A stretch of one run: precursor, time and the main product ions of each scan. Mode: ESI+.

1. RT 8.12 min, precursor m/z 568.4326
# ProductMz abundance
105.0694 48
119.0871 58
133.1014 42
143.0870 46
145.1012 59
157.1025 46
173.1335 43
185.1333 43
209.1343 81
223.1513 41
239.1801 42
476.3658 100
477.3704 52
568.4280 43

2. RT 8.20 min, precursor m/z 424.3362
# ProductMz abundance
107.0855 5
109.1042 9
121.0732 6
137.0961 8
164.0864 11
165.0925 100
166.0990 5
177.0934 6
190.1078 5
203.1131 12
205.1246 15
217.1285 6
220.1528 6
424.3333 12

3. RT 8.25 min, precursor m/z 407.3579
# ProductMz abundance
95.0465 11
123.0449 27
124.0461 15
125.0535 15
137.0580 9
141.0545 100
142.0556 10
237.1898 12
277.2886 8
329.3234 15
347.3346 13
371.3406 11
389.3526 12
390.3392 12

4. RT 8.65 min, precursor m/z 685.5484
# ProductMz abundance
119.0863 9
123.0826 5
135.0857 5
179.1477 15
191.1443 5
303.2710 15
331.2656 100
332.2694 15
333.2712 11
337.2785 12
338.2724 6
349.2805 9
405.2983 13
685.5439 22

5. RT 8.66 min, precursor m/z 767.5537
# ProductMz abundance
151.0793 4
681.4243 4
767.5474 100

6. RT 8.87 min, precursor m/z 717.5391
# ProductMz abundance
124.0885 3
147.0858 6
218.1568 4
461.2828 100
462.2884 24
463.2701 5
598.4684 4
714.5315 3
715.5443 5

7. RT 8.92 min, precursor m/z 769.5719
# ProductMz abundance
307.2609 100
643.3992 84
657.4496 42

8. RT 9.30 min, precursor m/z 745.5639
# ProductMz abundance
283.2696 7
292.2313 4
575.5024 12
683.5475 7
743.5094 4
743.7410 4
745.5638 100

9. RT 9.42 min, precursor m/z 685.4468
# ProductMz abundance
496.2626 1
497.2800 2
551.3180 2
575.5192 2
685.4388 100

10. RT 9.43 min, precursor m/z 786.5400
# ProductMz abundance
122.0954 4
123.0913 23
124.0877 100
125.0864 19
184.0753 3
439.2085 10
440.2069 3
495.2704 36
496.2704 12
551.3307 20
552.3342 12
607.3873 12
608.3938 7
663.4487 4

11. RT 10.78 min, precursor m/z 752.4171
# ProductMz abundance
277.1741 5
631.4323 5
643.4619 11
644.4626 3
655.4955 3
673.1080 3
693.3589 7
694.3682 3
709.3831 100
710.3891 37
711.3843 48
712.3830 13
713.3938 7
750.5909 2

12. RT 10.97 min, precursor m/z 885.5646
# ProductMz abundance
473.1948 4
474.2188 4
475.2203 4
519.2496 6
547.2427 97
548.2420 39
549.2467 8
579.2645 17
580.2695 5
606.2543 34
607.2614 100
608.2649 36
609.2684 11
857.5740 4

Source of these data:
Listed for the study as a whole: Solanum lycopersicum, Capsicum annuum, Solanum umbelliferum
MS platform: micrOTOF-Q II
This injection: extract: ethyl acetate:methanol:water 2:2:1; material: stem
Dataset: 3D Nightshades MTQ
